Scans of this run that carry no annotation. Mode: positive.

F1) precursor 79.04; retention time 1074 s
61.0109(226),62.0187(74),62.9901(40),63.9979(1000)

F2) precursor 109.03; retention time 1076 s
51.0234(58),53.0390(931),81.0336(1000),109.0286(176)

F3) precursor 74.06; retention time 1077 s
56.0499(1000),57.0702(14),74.0601(289)

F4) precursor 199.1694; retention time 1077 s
53.0026(123),55.0546(166),57.0702(19),67.0544(19),69.0700(1000),71.0493(16),83.0855(37),111.1169(311)

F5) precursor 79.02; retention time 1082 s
61.0109(239),62.0187(71),62.9902(38),63.9979(1000),79.0212(800)

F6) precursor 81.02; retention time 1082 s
61.0109(11),63.0067(244),64.0145(78),64.9859(36),65.9937(1000),81.0170(826)

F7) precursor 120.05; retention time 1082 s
56.0498(49),61.0109(129),62.0187(36),62.9902(21),63.9979(460),74.0601(56),79.0212(1000)

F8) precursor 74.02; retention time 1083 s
56.0498(1000),74.0236(52)

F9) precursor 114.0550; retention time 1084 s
55.0182(737),68.0496(429),69.0336(142),69.0700(136),71.0292(190),79.0543(100),80.0345(82),86.0601(1000),91.0575(328),114.0551(282)

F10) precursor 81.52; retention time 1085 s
63.0067(229),64.0145(69),64.9859(38),65.9937(1000),66.9970(18)

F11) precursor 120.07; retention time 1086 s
56.0498(39),61.0109(128),62.0187(35),62.9901(22),63.9979(479),74.0601(51),79.0212(1000)

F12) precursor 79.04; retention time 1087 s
61.0109(238),62.0187(77),62.9902(37),63.9979(1000)

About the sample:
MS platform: Q Exactive
Study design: Reference metabolite standards were measured by pHILIC and HILIC LC-MS and MS/MS for metabolite identification. Standards were split into three mixtures to limit solubility, co-elution and isomer problems.
Sample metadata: material: metabolite standard mixture 3 (sugars, organic acids, phosphates, nucleotides); method: MS/MS fragmentation, positive mode; run type: standard
Title: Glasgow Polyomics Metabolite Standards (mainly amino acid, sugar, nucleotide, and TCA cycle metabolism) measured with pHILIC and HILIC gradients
